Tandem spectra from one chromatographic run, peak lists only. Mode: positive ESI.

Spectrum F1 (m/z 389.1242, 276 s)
| m/z | rel. int. |
|---|---|
| 82.1101 | 11 |
| 184.0338 | 9 |
| 235.0149 | 8 |
| 313.0581 | 9 |
| 316.0635 | 7 |
| 325.8806 | 8 |
| 329.8921 | 8 |
| 330.0761 | 7 |
| 339.3722 | 8 |
| 353.1710 | 10 |
| 354.9205 | 13 |
| 357.9780 | 9 |
| 359.0753 | 59 |
| 359.8642 | 7 |
| 360.0797 | 8 |
| 362.8797 | 8 |
| 371.0339 | 10 |
| 374.0863 | 9 |
| 375.9166 | 8 |
| 379.3754 | 9 |
| 387.0375 | 9 |
| 389.1212 | 100 |

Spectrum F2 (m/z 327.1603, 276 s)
| m/z | rel. int. |
|---|---|
| 144.9240 | 9 |
| 158.0683 | 12 |
| 191.0356 | 20 |
| 197.0622 | 8 |
| 205.0529 | 8 |
| 214.0616 | 10 |
| 226.0450 | 11 |
| 239.0670 | 35 |
| 255.0618 | 9 |
| 259.0980 | 16 |
| 261.9075 | 8 |
| 263.8978 | 9 |
| 273.1106 | 8 |
| 285.0595 | 10 |
| 295.9434 | 10 |
| 297.1114 | 15 |
| 298.8987 | 9 |
| 301.9077 | 8 |
| 304.2799 | 10 |
| 316.9537 | 9 |
| 318.0134 | 13 |
| 327.1572 | 100 |

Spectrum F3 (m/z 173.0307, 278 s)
| m/z | rel. int. |
|---|---|
| 84.9590 | 10 |
| 90.9047 | 13 |
| 125.9877 | 7 |
| 131.9794 | 23 |
| 132.0006 | 17 |
| 149.9445 | 11 |
| 150.0145 | 100 |
| 154.9692 | 9 |
| 157.0656 | 13 |

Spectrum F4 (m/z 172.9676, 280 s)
| m/z | rel. int. |
|---|---|
| 84.9580 | 13 |
| 89.9600 | 10 |
| 102.9689 | 6 |
| 125.9791 | 6 |
| 131.0004 | 8 |
| 132.0008 | 19 |
| 147.9986 | 6 |
| 150.0146 | 100 |
| 157.0310 | 7 |
| 169.9899 | 6 |

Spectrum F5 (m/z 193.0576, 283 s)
| m/z | rel. int. |
|---|---|
| 118.0386 | 32 |
| 128.0602 | 34 |
| 135.0177 | 30 |
| 135.0428 | 100 |
| 136.1131 | 41 |
| 141.9479 | 25 |
| 146.0294 | 38 |
| 161.0347 | 23 |
| 170.0451 | 41 |
| 174.9701 | 36 |
| 178.9121 | 15 |
| 179.0461 | 73 |
| 189.0098 | 29 |

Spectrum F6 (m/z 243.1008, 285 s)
| m/z | rel. int. |
|---|---|
| 98.9720 | 8 |
| 122.1012 | 7 |
| 128.0618 | 6 |
| 158.9129 | 7 |
| 159.0319 | 11 |
| 160.9682 | 8 |
| 161.0596 | 8 |
| 169.0606 | 4 |
| 175.0401 | 8 |
| 177.0482 | 8 |
| 189.0549 | 31 |
| 201.0101 | 5 |
| 201.0550 | 6 |
| 215.0999 | 5 |
| 219.0145 | 6 |
| 220.9250 | 5 |
| 222.0863 | 9 |
| 225.0851 | 8 |
| 225.1593 | 5 |
| 226.2186 | 15 |
| 229.0799 | 5 |
| 243.0989 | 100 |

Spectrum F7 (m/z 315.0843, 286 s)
| m/z | rel. int. |
|---|---|
| 84.9077 | 6 |
| 105.0326 | 5 |
| 149.0591 | 69 |
| 150.0618 | 8 |
| 158.0695 | 7 |
| 175.0425 | 6 |
| 214.9170 | 8 |
| 215.8964 | 6 |
| 253.9759 | 7 |
| 254.0570 | 22 |
| 258.9103 | 6 |
| 260.9435 | 6 |
| 271.0335 | 5 |
| 276.9371 | 10 |
| 288.9010 | 8 |
| 292.9862 | 6 |
| 294.0871 | 6 |
| 294.9187 | 6 |
| 295.1889 | 8 |
| 300.0761 | 10 |
| 313.1427 | 9 |
| 315.0854 | 100 |

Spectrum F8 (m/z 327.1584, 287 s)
| m/z | rel. int. |
|---|---|
| 112.9989 | 12 |
| 141.0167 | 11 |
| 163.0445 | 8 |
| 165.0714 | 8 |
| 167.0209 | 9 |
| 203.0326 | 27 |
| 215.0697 | 8 |
| 232.9326 | 12 |
| 239.0691 | 12 |
| 240.0587 | 8 |
| 250.8623 | 9 |
| 269.9276 | 8 |
| 272.9406 | 12 |
| 285.1108 | 23 |
| 292.9194 | 16 |
| 297.9141 | 10 |
| 301.9724 | 10 |
| 304.8998 | 10 |
| 307.8746 | 8 |
| 309.9437 | 12 |
| 311.2933 | 10 |
| 327.1598 | 100 |

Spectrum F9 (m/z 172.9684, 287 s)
| m/z | rel. int. |
|---|---|
| 84.9626 | 15 |
| 90.9003 | 14 |
| 125.9849 | 7 |
| 131.9055 | 12 |
| 132.0039 | 45 |
| 142.9843 | 16 |
| 149.8481 | 6 |
| 149.9418 | 8 |
| 150.0147 | 100 |
| 170.0410 | 23 |

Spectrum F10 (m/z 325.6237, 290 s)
| m/z | rel. int. |
|---|---|
| 131.9763 | 89 |
| 146.0639 | 74 |
| 161.0613 | 66 |
| 173.0430 | 66 |
| 182.9756 | 76 |
| 185.1391 | 95 |
| 215.1044 | 61 |
| 217.0433 | 71 |
| 271.0743 | 68 |
| 272.0780 | 92 |
| 281.0811 | 92 |
| 282.0933 | 66 |
| 283.0890 | 100 |
| 285.1115 | 71 |
| 290.2621 | 84 |
| 293.0930 | 84 |
| 296.9229 | 89 |
| 297.0311 | 68 |
| 297.1075 | 89 |
| 298.0546 | 76 |
| 302.0193 | 68 |
| 303.1061 | 76 |

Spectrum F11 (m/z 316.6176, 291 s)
| m/z | rel. int. |
|---|---|
| 105.0317 | 5 |
| 128.0611 | 4 |
| 149.0577 | 20 |
| 181.0165 | 4 |
| 191.0403 | 4 |
| 191.0768 | 4 |
| 193.0932 | 4 |
| 197.0741 | 5 |
| 201.0893 | 5 |
| 202.1690 | 4 |
| 203.0465 | 4 |
| 220.0912 | 5 |
| 251.1065 | 5 |
| 264.0887 | 4 |
| 273.0869 | 10 |
| 282.0949 | 100 |
| 283.0927 | 6 |
| 285.1104 | 4 |
| 285.3454 | 5 |
| 291.0923 | 4 |
| 294.1041 | 14 |
| 315.0844 | 5 |

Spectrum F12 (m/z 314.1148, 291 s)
| m/z | rel. int. |
|---|---|
| 115.9992 | 7 |
| 119.0847 | 6 |
| 144.0385 | 9 |
| 149.0289 | 6 |
| 149.0604 | 28 |
| 150.0639 | 8 |
| 161.0214 | 6 |
| 183.0805 | 11 |
| 193.0514 | 6 |
| 197.0532 | 6 |
| 198.0735 | 11 |
| 209.0245 | 8 |
| 212.0785 | 7 |
| 227.0943 | 8 |
| 254.0936 | 8 |
| 272.1005 | 7 |
| 273.0815 | 17 |
| 282.0952 | 100 |
| 285.1118 | 7 |
| 294.1016 | 9 |
| 305.1074 | 11 |
| 308.9128 | 7 |

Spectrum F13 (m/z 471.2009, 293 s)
| m/z | rel. int. |
|---|---|
| 133.0966 | 15 |
| 155.0853 | 14 |
| 161.0579 | 17 |
| 163.0753 | 17 |
| 175.0074 | 18 |
| 211.0826 | 16 |
| 213.1250 | 14 |
| 223.0242 | 17 |
| 288.1208 | 20 |
| 295.1272 | 15 |
| 381.2206 | 16 |
| 383.2457 | 14 |
| 390.3235 | 13 |
| 402.3849 | 16 |
| 404.8299 | 13 |
| 407.1818 | 20 |
| 407.8460 | 22 |
| 422.0198 | 15 |
| 426.8253 | 14 |
| 428.2101 | 22 |
| 446.8547 | 21 |
| 471.2031 | 100 |

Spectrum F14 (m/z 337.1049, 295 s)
| m/z | rel. int. |
|---|---|
| 121.0271 | 4 |
| 186.8773 | 3 |
| 190.0878 | 4 |
| 242.9394 | 5 |
| 243.9079 | 3 |
| 252.9102 | 4 |
| 258.8958 | 5 |
| 259.1059 | 3 |
| 261.9108 | 5 |
| 290.0235 | 3 |
| 290.9287 | 4 |
| 293.2741 | 4 |
| 294.9148 | 12 |
| 305.1064 | 7 |
| 312.9255 | 8 |
| 315.0694 | 4 |
| 318.1349 | 3 |
| 327.9183 | 4 |
| 328.9658 | 4 |
| 330.9042 | 4 |
| 331.1902 | 3 |
| 337.1042 | 100 |

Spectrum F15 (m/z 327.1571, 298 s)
| m/z | rel. int. |
|---|---|
| 101.0688 | 12 |
| 129.0708 | 7 |
| 225.0631 | 8 |
| 231.0600 | 10 |
| 239.0706 | 32 |
| 253.0855 | 7 |
| 255.9424 | 8 |
| 256.0772 | 9 |
| 258.7273 | 10 |
| 258.9408 | 8 |
| 259.0878 | 17 |
| 271.0958 | 39 |
| 281.0780 | 8 |
| 285.1003 | 7 |
| 285.9275 | 7 |
| 297.1127 | 8 |
| 298.1220 | 11 |
| 303.9279 | 9 |
| 310.2395 | 7 |
| 315.3685 | 8 |
| 325.1343 | 12 |
| 327.1581 | 100 |

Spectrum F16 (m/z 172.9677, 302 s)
| m/z | rel. int. |
|---|---|
| 105.0387 | 4 |
| 111.0100 | 3 |
| 114.9685 | 6 |
| 122.0184 | 7 |
| 132.0012 | 5 |
| 133.9264 | 6 |
| 133.9800 | 13 |
| 138.9540 | 8 |
| 148.0187 | 5 |
| 149.9850 | 4 |
| 150.0128 | 100 |
| 167.0266 | 7 |
| 170.0385 | 16 |

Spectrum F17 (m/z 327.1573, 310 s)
| m/z | rel. int. |
|---|---|
| 106.0374 | 7 |
| 183.0785 | 8 |
| 200.9509 | 9 |
| 201.9328 | 8 |
| 225.0914 | 7 |
| 239.0704 | 8 |
| 241.1234 | 10 |
| 247.8063 | 8 |
| 253.9751 | 7 |
| 254.9254 | 10 |
| 255.1662 | 8 |
| 260.9233 | 9 |
| 265.9088 | 10 |
| 280.1119 | 8 |
| 285.1160 | 21 |
| 294.0207 | 8 |
| 305.2191 | 13 |
| 305.9532 | 9 |
| 306.9142 | 9 |
| 311.1189 | 13 |
| 324.8004 | 8 |
| 327.1600 | 100 |

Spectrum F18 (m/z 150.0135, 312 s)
| m/z | rel. int. |
|---|---|
| 99.0042 | 12 |
| 105.0321 | 15 |
| 121.0605 | 7 |
| 123.1161 | 9 |
| 128.0205 | 13 |
| 132.0002 | 17 |
| 132.9772 | 6 |
| 146.0271 | 9 |
| 150.0132 | 100 |

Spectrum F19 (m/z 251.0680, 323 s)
| m/z | rel. int. |
|---|---|
| 144.9781 | 8 |
| 202.9450 | 14 |
| 211.1653 | 10 |
| 226.9569 | 9 |
| 235.9898 | 17 |
| 238.0941 | 14 |
| 240.0504 | 11 |
| 247.0783 | 6 |
| 251.0685 | 100 |

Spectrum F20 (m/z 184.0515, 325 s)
| m/z | rel. int. |
|---|---|
| 84.9576 | 16 |
| 96.9930 | 12 |
| 97.9523 | 15 |
| 97.9649 | 12 |
| 124.9744 | 21 |
| 131.9688 | 18 |
| 141.9591 | 10 |
| 142.9862 | 24 |
| 143.0199 | 19 |
| 150.0469 | 16 |
| 159.9670 | 57 |
| 161.0381 | 26 |
| 161.9909 | 8 |
| 168.0562 | 22 |
| 170.0408 | 100 |
| 170.2150 | 16 |
| 174.9761 | 8 |
| 179.0436 | 18 |
| 180.0170 | 13 |
| 182.0510 | 33 |
| 184.0518 | 38 |

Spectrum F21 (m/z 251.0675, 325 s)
| m/z | rel. int. |
|---|---|
| 165.0345 | 15 |
| 192.1460 | 19 |
| 198.9203 | 8 |
| 200.9425 | 22 |
| 212.2361 | 19 |
| 212.9717 | 26 |
| 219.0834 | 23 |
| 226.9582 | 9 |
| 227.0592 | 17 |
| 229.0766 | 13 |
| 230.0907 | 19 |
| 234.9575 | 17 |
| 236.8661 | 23 |
| 247.9228 | 23 |
| 248.0986 | 16 |
| 248.9522 | 8 |
| 251.0683 | 100 |

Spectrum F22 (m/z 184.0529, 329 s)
| m/z | rel. int. |
|---|---|
| 84.9608 | 6 |
| 126.9698 | 9 |
| 131.9717 | 10 |
| 133.9814 | 8 |
| 141.9574 | 25 |
| 142.0407 | 22 |
| 142.9167 | 9 |
| 142.9848 | 24 |
| 143.0247 | 13 |
| 150.0461 | 8 |
| 152.0312 | 50 |
| 159.9685 | 34 |
| 161.0341 | 77 |
| 170.0419 | 100 |
| 171.0413 | 26 |
| 172.7846 | 20 |
| 177.9801 | 34 |
| 179.0471 | 77 |
| 180.0175 | 7 |
| 181.9019 | 9 |
| 182.0412 | 26 |
| 184.0541 | 12 |

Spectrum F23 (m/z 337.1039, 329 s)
| m/z | rel. int. |
|---|---|
| 177.0395 | 5 |
| 221.1039 | 4 |
| 229.0857 | 13 |
| 232.9523 | 5 |
| 234.8797 | 5 |
| 266.9589 | 5 |
| 276.9048 | 13 |
| 288.0456 | 8 |
| 290.0061 | 5 |
| 293.9609 | 6 |
| 294.8819 | 7 |
| 297.8684 | 5 |
| 301.9504 | 5 |
| 305.9323 | 8 |
| 308.9105 | 9 |
| 310.9147 | 6 |
| 312.9259 | 10 |
| 315.9167 | 6 |
| 317.9413 | 4 |
| 319.0202 | 7 |
| 322.9886 | 6 |
| 337.1071 | 100 |

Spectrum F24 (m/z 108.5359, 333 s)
| m/z | rel. int. |
|---|---|
| 77.9990 | 45 |
| 87.0005 | 24 |
| 96.0082 | 100 |
| 97.0017 | 47 |

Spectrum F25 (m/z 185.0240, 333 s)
| m/z | rel. int. |
|---|---|
| 124.9468 | 7 |
| 129.0727 | 9 |
| 132.9629 | 13 |
| 133.9740 | 5 |
| 142.0654 | 9 |
| 142.9160 | 9 |
| 160.9604 | 7 |
| 161.0318 | 13 |
| 161.2089 | 11 |
| 162.0032 | 20 |
| 162.0564 | 12 |
| 163.0066 | 11 |
| 164.0425 | 9 |
| 170.0431 | 100 |
| 173.9669 | 13 |
| 174.9967 | 9 |
| 179.0426 | 27 |
| 180.0252 | 12 |
| 181.0145 | 7 |
| 181.9439 | 8 |

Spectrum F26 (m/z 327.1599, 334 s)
| m/z | rel. int. |
|---|---|
| 116.9941 | 10 |
| 128.0635 | 8 |
| 185.0566 | 9 |
| 212.0836 | 8 |
| 228.9157 | 17 |
| 239.0732 | 38 |
| 240.0772 | 11 |
| 241.0851 | 9 |
| 252.8819 | 10 |
| 254.0879 | 15 |
| 271.0908 | 26 |
| 272.0950 | 12 |
| 277.9312 | 11 |
| 280.9041 | 9 |
| 280.9384 | 12 |
| 285.0661 | 11 |
| 285.1126 | 19 |
| 292.9857 | 11 |
| 296.1492 | 10 |
| 298.9122 | 11 |
| 325.3359 | 12 |
| 327.1602 | 100 |

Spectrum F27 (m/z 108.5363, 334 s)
| m/z | rel. int. |
|---|---|
| 87.0038 | 100 |
| 96.0118 | 15 |
| 97.0299 | 24 |
| 103.1264 | 9 |
| 105.0142 | 24 |

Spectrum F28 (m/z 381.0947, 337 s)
| m/z | rel. int. |
|---|---|
| 122.0989 | 8 |
| 124.0436 | 8 |
| 183.0856 | 10 |
| 210.9726 | 7 |
| 222.9578 | 7 |
| 259.0583 | 10 |
| 266.8683 | 7 |
| 268.8458 | 7 |
| 273.8764 | 11 |
| 277.9457 | 8 |
| 294.8904 | 7 |
| 298.9255 | 9 |
| 309.9044 | 10 |
| 314.1579 | 9 |
| 318.8893 | 8 |
| 333.9159 | 8 |
| 334.8727 | 9 |
| 339.1722 | 14 |
| 340.8972 | 8 |
| 360.0323 | 12 |
| 372.8343 | 9 |
| 381.0957 | 100 |

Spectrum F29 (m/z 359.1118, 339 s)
| m/z | rel. int. |
|---|---|
| 175.1031 | 5 |
| 179.0007 | 5 |
| 192.9639 | 6 |
| 270.0803 | 6 |
| 274.9350 | 11 |
| 276.9073 | 7 |
| 281.0741 | 5 |
| 293.9176 | 6 |
| 298.0836 | 22 |
| 300.8728 | 5 |
| 304.8386 | 6 |
| 308.9031 | 8 |
| 326.0744 | 29 |
| 327.0381 | 10 |
| 329.0670 | 9 |
| 336.9125 | 5 |
| 338.9151 | 6 |
| 343.0799 | 20 |
| 344.0864 | 25 |
| 346.1907 | 7 |
| 350.8952 | 9 |
| 359.1137 | 100 |

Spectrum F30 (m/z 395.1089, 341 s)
| m/z | rel. int. |
|---|---|
| 135.9979 | 7 |
| 166.0585 | 5 |
| 193.9463 | 7 |
| 206.8835 | 7 |
| 239.9377 | 6 |
| 276.9227 | 4 |
| 286.3217 | 5 |
| 296.8694 | 4 |
| 315.9065 | 6 |
| 327.1323 | 5 |
| 329.8674 | 5 |
| 332.9165 | 5 |
| 333.4091 | 6 |
| 338.1069 | 6 |
| 347.9119 | 5 |
| 349.0534 | 12 |
| 351.8775 | 6 |
| 353.2382 | 7 |
| 365.0613 | 45 |
| 377.3295 | 6 |
| 383.9597 | 7 |
| 395.1118 | 100 |

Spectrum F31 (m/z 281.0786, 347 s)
| m/z | rel. int. |
|---|---|
| 82.9445 | 40 |
| 111.0766 | 25 |
| 192.1297 | 25 |
| 198.0235 | 40 |
| 201.0394 | 44 |
| 219.0239 | 46 |
| 220.1311 | 44 |
| 227.9051 | 42 |
| 229.0945 | 75 |
| 231.0633 | 62 |
| 233.9301 | 31 |
| 244.9363 | 58 |
| 250.9511 | 29 |
| 251.1141 | 100 |

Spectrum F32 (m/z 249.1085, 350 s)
| m/z | rel. int. |
|---|---|
| 84.9515 | 7 |
| 115.0389 | 8 |
| 116.9851 | 7 |
| 124.9859 | 8 |
| 151.1441 | 10 |
| 162.0294 | 6 |
| 163.9622 | 8 |
| 166.0559 | 9 |
| 208.2102 | 10 |
| 214.9930 | 11 |
| 215.0244 | 10 |
| 216.2744 | 8 |
| 225.0648 | 9 |
| 229.0902 | 9 |
| 249.1078 | 100 |

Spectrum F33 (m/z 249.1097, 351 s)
| m/z | rel. int. |
|---|---|
| 112.9909 | 5 |
| 125.0882 | 5 |
| 172.9832 | 6 |
| 188.0771 | 4 |
| 192.1880 | 4 |
| 198.9549 | 6 |
| 199.9601 | 6 |
| 200.9327 | 6 |
| 207.1422 | 6 |
| 213.0089 | 9 |
| 224.9603 | 4 |
| 224.9895 | 5 |
| 226.0831 | 6 |
| 227.0736 | 4 |
| 230.9251 | 7 |
| 236.9583 | 10 |
| 249.1068 | 100 |

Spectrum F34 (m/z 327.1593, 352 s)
| m/z | rel. int. |
|---|---|
| 176.0732 | 7 |
| 220.0730 | 9 |
| 223.1249 | 8 |
| 240.8876 | 8 |
| 251.1162 | 9 |
| 256.0713 | 7 |
| 259.0561 | 10 |
| 259.0965 | 10 |
| 263.9035 | 15 |
| 271.1002 | 9 |
| 285.1111 | 11 |
| 286.9205 | 9 |
| 291.9201 | 10 |
| 294.9103 | 7 |
| 296.1292 | 7 |
| 297.1095 | 7 |
| 297.9268 | 9 |
| 299.9061 | 7 |
| 308.9212 | 8 |
| 314.1530 | 12 |
| 324.9265 | 7 |
| 327.1612 | 100 |

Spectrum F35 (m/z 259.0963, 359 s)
| m/z | rel. int. |
|---|---|
| 175.0398 | 3 |
| 189.0576 | 5 |
| 198.9175 | 3 |
| 201.0517 | 4 |
| 203.0279 | 4 |
| 205.0488 | 6 |
| 206.0490 | 4 |
| 215.0341 | 2 |
| 217.0544 | 3 |
| 217.0820 | 3 |
| 227.0668 | 9 |
| 228.0815 | 3 |
| 229.0473 | 16 |
| 229.0870 | 3 |
| 230.0468 | 4 |
| 234.9430 | 4 |
| 236.9362 | 2 |
| 243.0635 | 3 |
| 244.0745 | 4 |
| 252.9411 | 6 |
| 254.9472 | 4 |
| 259.0973 | 100 |

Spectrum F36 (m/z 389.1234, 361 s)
| m/z | rel. int. |
|---|---|
| 163.0746 | 1 |
| 169.0139 | 2 |
| 197.0080 | 2 |
| 215.0146 | 2 |
| 313.0724 | 1 |
| 316.0564 | 2 |
| 328.0846 | 1 |
| 331.0710 | 2 |
| 341.0682 | 8 |
| 342.0648 | 1 |
| 343.0510 | 1 |
| 345.0978 | 2 |
| 349.1413 | 1 |
| 355.0812 | 1 |
| 356.0854 | 2 |
| 357.0916 | 1 |
| 359.0757 | 22 |
| 360.0790 | 4 |
| 370.1234 | 1 |
| 373.0925 | 2 |
| 374.0993 | 4 |
| 389.1239 | 100 |

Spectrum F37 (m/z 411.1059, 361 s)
| m/z | rel. int. |
|---|---|
| 128.0506 | 10 |
| 168.0716 | 8 |
| 191.0851 | 12 |
| 270.9214 | 9 |
| 297.0880 | 8 |
| 300.9021 | 9 |
| 310.9169 | 10 |
| 316.8600 | 9 |
| 320.8949 | 9 |
| 345.1964 | 9 |
| 349.1247 | 13 |
| 359.8807 | 9 |
| 360.8854 | 9 |
| 365.6893 | 8 |
| 366.0506 | 8 |
| 367.8691 | 9 |
| 368.8546 | 9 |
| 370.8870 | 14 |
| 375.8963 | 11 |
| 381.0591 | 9 |
| 388.8962 | 16 |
| 411.1060 | 100 |

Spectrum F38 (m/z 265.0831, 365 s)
| m/z | rel. int. |
|---|---|
| 119.0840 | 5 |
| 130.9928 | 4 |
| 139.8719 | 7 |
| 143.9921 | 5 |
| 152.9804 | 4 |
| 153.0882 | 6 |
| 172.9891 | 6 |
| 173.0165 | 5 |
| 177.0414 | 8 |
| 178.0603 | 17 |
| 183.0090 | 6 |
| 201.9519 | 7 |
| 203.0104 | 4 |
| 217.0313 | 6 |
| 227.0836 | 6 |
| 228.9298 | 4 |
| 237.9342 | 7 |
| 241.0609 | 4 |
| 245.0405 | 5 |
| 245.0930 | 9 |
| 254.1010 | 5 |
| 265.0842 | 100 |

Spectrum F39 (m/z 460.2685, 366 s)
| m/z | rel. int. |
|---|---|
| 81.0331 | 4 |
| 119.0852 | 100 |
| 120.0907 | 14 |
| 135.0806 | 27 |
| 147.0414 | 4 |
| 173.0112 | 4 |
| 225.0576 | 4 |
| 227.0798 | 4 |
| 264.7964 | 4 |
| 265.0906 | 3 |
| 281.1377 | 7 |
| 282.1496 | 3 |
| 290.0933 | 3 |
| 354.8758 | 4 |
| 368.8651 | 5 |
| 400.8666 | 3 |
| 410.3488 | 3 |
| 415.2109 | 75 |
| 416.2140 | 10 |
| 422.0453 | 3 |
| 432.0375 | 3 |
| 460.2719 | 34 |

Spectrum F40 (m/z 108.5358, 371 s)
| m/z | rel. int. |
|---|---|
| 85.2705 | 5 |
| 87.0031 | 55 |
| 95.0108 | 12 |
| 96.0098 | 28 |
| 98.4538 | 14 |
| 98.5125 | 100 |
| 100.5099 | 15 |

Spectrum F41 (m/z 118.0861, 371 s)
| m/z | rel. int. |
|---|---|
| 109.5096 | 10 |
| 118.0858 | 100 |

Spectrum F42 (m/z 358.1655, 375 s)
| m/z | rel. int. |
|---|---|
| 131.0008 | 8 |
| 149.0145 | 5 |
| 156.0385 | 11 |
| 158.9975 | 4 |
| 191.0399 | 3 |
| 194.9903 | 3 |
| 218.0667 | 3 |
| 228.0531 | 6 |
| 261.0269 | 4 |
| 267.2767 | 3 |
| 277.1329 | 3 |
| 285.8916 | 3 |
| 293.8830 | 3 |
| 307.9285 | 3 |
| 308.9125 | 3 |
| 309.1388 | 3 |
| 311.0674 | 9 |
| 329.8826 | 3 |
| 331.8876 | 3 |
| 339.2451 | 3 |
| 343.8901 | 3 |
| 358.1665 | 100 |

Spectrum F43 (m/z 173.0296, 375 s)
| m/z | rel. int. |
|---|---|
| 78.9946 | 9 |
| 116.0706 | 8 |
| 122.0127 | 8 |
| 132.0033 | 19 |
| 132.8898 | 7 |
| 141.0672 | 8 |
| 148.0424 | 5 |
| 149.0163 | 20 |
| 150.0137 | 100 |
| 151.9405 | 11 |
| 156.0423 | 11 |

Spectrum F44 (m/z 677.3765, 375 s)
| m/z | rel. int. |
|---|---|
| 91.0371 | 18 |
| 121.0995 | 22 |
| 140.1178 | 12 |
| 147.1192 | 10 |
| 163.1450 | 16 |
| 203.1339 | 13 |
| 243.2098 | 38 |
| 261.2216 | 17 |
| 262.2198 | 19 |
| 271.0895 | 10 |
| 279.2339 | 10 |
| 327.1569 | 10 |
| 335.2551 | 20 |
| 353.2681 | 100 |
| 354.2688 | 32 |
| 498.3051 | 13 |
| 515.7043 | 12 |
| 568.0664 | 12 |
| 617.4857 | 10 |
| 633.3838 | 10 |
| 660.3645 | 12 |
| 674.8538 | 11 |

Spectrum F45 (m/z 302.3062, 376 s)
| m/z | rel. int. |
|---|---|
| 139.1517 | 5 |
| 177.0080 | 4 |
| 211.9547 | 7 |
| 229.0876 | 8 |
| 240.9112 | 3 |
| 252.0516 | 5 |
| 252.9292 | 5 |
| 258.2685 | 4 |
| 259.0969 | 9 |
| 259.9672 | 4 |
| 267.9533 | 10 |
| 268.9818 | 6 |
| 269.9323 | 3 |
| 271.9442 | 6 |
| 272.0737 | 5 |
| 278.9348 | 3 |
| 279.0291 | 4 |
| 280.0041 | 6 |
| 284.2968 | 5 |
| 290.0838 | 9 |
| 299.8928 | 4 |
| 302.3057 | 100 |

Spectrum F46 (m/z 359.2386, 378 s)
| m/z | rel. int. |
|---|---|
| 96.9867 | 6 |
| 145.0967 | 6 |
| 205.1156 | 7 |
| 234.9363 | 7 |
| 251.9439 | 8 |
| 258.8381 | 7 |
| 268.9263 | 6 |
| 271.8997 | 8 |
| 271.9203 | 9 |
| 274.8528 | 10 |
| 299.9106 | 10 |
| 307.9179 | 8 |
| 310.9026 | 7 |
| 318.9130 | 8 |
| 320.8642 | 7 |
| 328.8861 | 6 |
| 329.0644 | 7 |
| 329.8841 | 15 |
| 337.0637 | 9 |
| 339.0242 | 6 |
| 341.8741 | 7 |
| 359.2392 | 100 |

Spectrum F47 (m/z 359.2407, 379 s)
| m/z | rel. int. |
|---|---|
| 79.0550 | 9 |
| 101.0726 | 11 |
| 174.0620 | 10 |
| 198.9548 | 10 |
| 209.1385 | 10 |
| 226.9500 | 11 |
| 241.9461 | 13 |
| 248.9489 | 10 |
| 267.0124 | 9 |
| 288.9148 | 12 |
| 291.1032 | 9 |
| 294.8813 | 14 |
| 296.3703 | 9 |
| 302.9093 | 11 |
| 308.8070 | 13 |
| 308.9159 | 12 |
| 316.9128 | 10 |
| 337.9036 | 10 |
| 338.9074 | 8 |
| 342.6681 | 9 |
| 351.1417 | 8 |
| 359.2396 | 100 |

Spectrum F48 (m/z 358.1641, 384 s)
| m/z | rel. int. |
|---|---|
| 149.1333 | 3 |
| 170.9922 | 3 |
| 182.0325 | 3 |
| 196.1145 | 4 |
| 207.0141 | 3 |
| 210.9897 | 3 |
| 228.0622 | 3 |
| 232.9264 | 3 |
| 277.1416 | 3 |
| 281.0082 | 3 |
| 295.0501 | 3 |
| 297.0547 | 3 |
| 308.8947 | 3 |
| 311.0637 | 5 |
| 317.1960 | 3 |
| 323.2224 | 4 |
| 326.9439 | 4 |
| 333.3680 | 3 |
| 334.0601 | 3 |
| 335.1913 | 6 |
| 356.2831 | 4 |
| 358.1657 | 100 |

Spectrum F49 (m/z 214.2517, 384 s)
| m/z | rel. int. |
|---|---|
| 84.9643 | 9 |
| 125.9832 | 15 |
| 134.9756 | 12 |
| 143.9926 | 9 |
| 164.0198 | 12 |
| 167.0145 | 10 |
| 174.0908 | 7 |
| 182.0555 | 15 |
| 184.1069 | 11 |
| 184.1796 | 13 |
| 185.0237 | 8 |
| 195.9082 | 9 |
| 214.2533 | 100 |

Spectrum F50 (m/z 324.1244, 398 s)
| m/z | rel. int. |
|---|---|
| 117.8688 | 3 |
| 155.0871 | 3 |
| 199.0465 | 3 |
| 216.0721 | 3 |
| 268.0628 | 10 |
| 281.0753 | 8 |
| 286.9299 | 3 |
| 290.8944 | 3 |
| 292.0977 | 3 |
| 294.0222 | 3 |
| 294.0797 | 27 |
| 294.2135 | 3 |
| 294.8974 | 3 |
| 295.1195 | 3 |
| 297.1092 | 3 |
| 298.9157 | 3 |
| 299.0903 | 4 |
| 300.0363 | 4 |
| 300.1422 | 3 |
| 309.1016 | 3 |
| 310.0940 | 3 |
| 324.1223 | 100 |

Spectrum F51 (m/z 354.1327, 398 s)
| m/z | rel. int. |
|---|---|
| 129.0524 | 10 |
| 136.9236 | 9 |
| 147.1182 | 9 |
| 197.0254 | 11 |
| 242.0439 | 13 |
| 268.9706 | 11 |
| 284.0464 | 25 |
| 286.8802 | 14 |
| 288.8988 | 11 |
| 291.9024 | 10 |
| 295.9941 | 12 |
| 296.0570 | 14 |
| 298.0659 | 11 |
| 299.9076 | 18 |
| 303.2731 | 9 |
| 307.8649 | 10 |
| 311.1476 | 11 |
| 317.7252 | 13 |
| 324.0865 | 19 |
| 331.8519 | 11 |
| 348.8906 | 10 |
| 354.1358 | 100 |

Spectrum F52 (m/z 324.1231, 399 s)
| m/z | rel. int. |
|---|---|
| 210.8978 | 6 |
| 211.0734 | 6 |
| 215.8977 | 7 |
| 239.0679 | 6 |
| 239.2032 | 8 |
| 268.0639 | 10 |
| 271.1005 | 5 |
| 273.0455 | 7 |
| 280.9472 | 7 |
| 281.0736 | 11 |
| 282.0777 | 5 |
| 285.1025 | 10 |
| 291.1096 | 7 |
| 294.0780 | 45 |
| 299.9036 | 13 |
| 300.9114 | 8 |
| 308.0826 | 7 |
| 309.1007 | 16 |
| 310.0972 | 9 |
| 310.9144 | 7 |
| 322.2072 | 7 |
| 324.1239 | 100 |

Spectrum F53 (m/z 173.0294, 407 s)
| m/z | rel. int. |
|---|---|
| 84.9565 | 20 |
| 88.0131 | 7 |
| 122.0196 | 10 |
| 131.9493 | 11 |
| 132.0022 | 15 |
| 148.0460 | 9 |
| 148.9730 | 7 |
| 150.0130 | 100 |
| 151.9407 | 6 |
| 155.0852 | 14 |

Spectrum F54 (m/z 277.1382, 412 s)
| m/z | rel. int. |
|---|---|
| 93.0703 | 9 |
| 105.0218 | 7 |
| 114.0263 | 8 |
| 122.1041 | 6 |
| 145.1040 | 6 |
| 147.0507 | 12 |
| 149.0085 | 9 |
| 153.1320 | 6 |
| 156.0378 | 21 |
| 177.0211 | 8 |
| 203.0180 | 6 |
| 221.0275 | 7 |
| 229.9916 | 18 |
| 234.9505 | 16 |
| 236.0824 | 7 |
| 237.0450 | 7 |
| 245.1056 | 7 |
| 249.9372 | 9 |
| 253.0021 | 8 |
| 275.0770 | 7 |
| 275.2772 | 7 |
| 277.1383 | 100 |

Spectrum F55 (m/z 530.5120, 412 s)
| m/z | rel. int. |
|---|---|
| 83.0842 | 12 |
| 135.1174 | 12 |
| 163.0206 | 14 |
| 217.1423 | 12 |
| 243.2037 | 13 |
| 261.2140 | 13 |
| 261.2374 | 39 |
| 262.9136 | 12 |
| 287.8652 | 16 |
| 319.3818 | 12 |
| 336.2206 | 13 |
| 353.2676 | 100 |
| 354.2734 | 31 |
| 423.4752 | 14 |
| 427.3300 | 13 |
| 428.8489 | 13 |
| 440.8371 | 13 |
| 442.8293 | 15 |
| 452.8306 | 13 |
| 453.1963 | 18 |
| 471.9008 | 14 |
| 487.0619 | 12 |

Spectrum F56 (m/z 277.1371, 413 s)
| m/z | rel. int. |
|---|---|
| 83.0874 | 4 |
| 97.0272 | 8 |
| 99.9895 | 4 |
| 103.0212 | 4 |
| 119.0188 | 5 |
| 127.0412 | 4 |
| 147.0276 | 4 |
| 149.0097 | 13 |
| 156.0342 | 18 |
| 185.0384 | 5 |
| 195.8977 | 4 |
| 211.9862 | 8 |
| 229.9983 | 5 |
| 234.9497 | 14 |
| 235.9482 | 5 |
| 236.9422 | 6 |
| 252.9531 | 8 |
| 253.0193 | 6 |
| 254.9468 | 6 |
| 255.0336 | 7 |
| 257.9670 | 4 |
| 277.1378 | 100 |

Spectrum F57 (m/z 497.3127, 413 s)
| m/z | rel. int. |
|---|---|
| 127.0372 | 10 |
| 184.0693 | 8 |
| 190.1232 | 12 |
| 232.9677 | 17 |
| 244.2125 | 8 |
| 261.2134 | 22 |
| 320.9169 | 9 |
| 335.2612 | 17 |
| 350.0565 | 11 |
| 365.8320 | 9 |
| 375.8552 | 12 |
| 389.3439 | 11 |
| 391.0505 | 8 |
| 396.1811 | 17 |
| 419.9039 | 14 |
| 451.9774 | 11 |
| 454.9532 | 11 |
| 457.1652 | 8 |
| 460.0001 | 10 |
| 466.0113 | 12 |
| 467.3003 | 9 |
| 497.3106 | 100 |

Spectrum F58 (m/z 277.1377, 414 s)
| m/z | rel. int. |
|---|---|
| 99.9794 | 5 |
| 102.9715 | 8 |
| 156.0346 | 12 |
| 177.0016 | 8 |
| 210.9368 | 6 |
| 213.9159 | 7 |
| 216.9671 | 8 |
| 217.0410 | 6 |
| 217.9586 | 7 |
| 224.9213 | 6 |
| 227.0924 | 8 |
| 229.9953 | 17 |
| 231.0943 | 9 |
| 245.1026 | 10 |
| 249.0598 | 6 |
| 251.9512 | 6 |
| 252.9621 | 9 |
| 253.0349 | 6 |
| 257.9696 | 16 |
| 258.9569 | 6 |
| 268.9580 | 6 |
| 277.1363 | 100 |

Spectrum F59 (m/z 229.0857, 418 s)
| m/z | rel. int. |
|---|---|
| 119.0495 | 2 |
| 131.0486 | 4 |
| 141.0686 | 4 |
| 147.0403 | 2 |
| 155.0863 | 3 |
| 159.0429 | 5 |
| 167.0855 | 3 |
| 174.1926 | 2 |
| 174.8329 | 2 |
| 175.0386 | 10 |
| 183.0701 | 3 |
| 186.9517 | 2 |
| 187.0364 | 7 |
| 200.0457 | 2 |
| 201.0563 | 3 |
| 201.0917 | 2 |
| 208.0638 | 2 |
| 211.0782 | 5 |
| 212.0783 | 2 |
| 213.0569 | 4 |
| 214.0594 | 5 |
| 229.0874 | 100 |

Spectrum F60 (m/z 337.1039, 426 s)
| m/z | rel. int. |
|---|---|
| 130.9915 | 9 |
| 133.0684 | 18 |
| 159.0326 | 7 |
| 207.8925 | 9 |
| 213.1684 | 7 |
| 232.9033 | 6 |
| 269.9047 | 11 |
| 271.1330 | 11 |
| 278.9304 | 7 |
| 289.8861 | 8 |
| 289.9216 | 8 |
| 294.9165 | 6 |
| 298.8797 | 6 |
| 306.9030 | 9 |
| 308.9245 | 10 |
| 309.9056 | 17 |
| 313.9201 | 6 |
| 315.8508 | 8 |
| 315.8852 | 9 |
| 317.9356 | 12 |
| 323.0673 | 7 |
| 337.1074 | 100 |

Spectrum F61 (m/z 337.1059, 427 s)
| m/z | rel. int. |
|---|---|
| 133.0845 | 6 |
| 229.0874 | 5 |
| 230.0853 | 8 |
| 238.9560 | 4 |
| 243.8695 | 8 |
| 246.9892 | 5 |
| 251.8501 | 6 |
| 285.9262 | 12 |
| 290.8968 | 5 |
| 294.0791 | 6 |
| 295.9118 | 5 |
| 305.1330 | 10 |
| 305.9125 | 9 |
| 308.8931 | 5 |
| 311.9683 | 5 |
| 314.9279 | 3 |
| 324.1579 | 10 |
| 326.8931 | 9 |
| 335.1512 | 7 |
| 337.1034 | 100 |

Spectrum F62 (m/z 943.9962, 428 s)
| m/z | rel. int. |
|---|---|
| 275.1409 | 9 |
| 305.9915 | 9 |
| 387.7922 | 16 |
| 464.8080 | 9 |
| 533.1674 | 11 |
| 680.1940 | 10 |
| 699.7017 | 12 |
| 726.6667 | 10 |
| 736.5729 | 9 |
| 750.6507 | 9 |
| 760.6320 | 10 |
| 762.6092 | 10 |
| 768.3280 | 11 |
| 774.7021 | 13 |
| 785.8021 | 11 |
| 802.1075 | 11 |
| 814.7119 | 10 |
| 822.6814 | 11 |
| 833.6210 | 12 |
| 863.3829 | 10 |
| 872.6837 | 10 |
| 943.9844 | 100 |

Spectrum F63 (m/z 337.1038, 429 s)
| m/z | rel. int. |
|---|---|
| 229.0819 | 6 |
| 230.9449 | 7 |
| 237.9547 | 7 |
| 269.9264 | 5 |
| 270.0822 | 7 |
| 272.8896 | 6 |
| 281.0321 | 6 |
| 286.8776 | 7 |
| 291.9005 | 4 |
| 298.9013 | 9 |
| 302.8898 | 6 |
| 308.9092 | 5 |
| 309.9173 | 14 |
| 311.0271 | 8 |
| 312.9173 | 23 |
| 317.8902 | 9 |
| 319.0478 | 5 |
| 322.8811 | 8 |
| 322.9127 | 5 |
| 330.9298 | 4 |
| 337.1053 | 100 |

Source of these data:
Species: Citrus sinensis
Acquired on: maXis 4G
Preparation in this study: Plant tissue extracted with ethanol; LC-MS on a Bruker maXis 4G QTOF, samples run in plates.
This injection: material: Budwood; strain: Hamlin
Study: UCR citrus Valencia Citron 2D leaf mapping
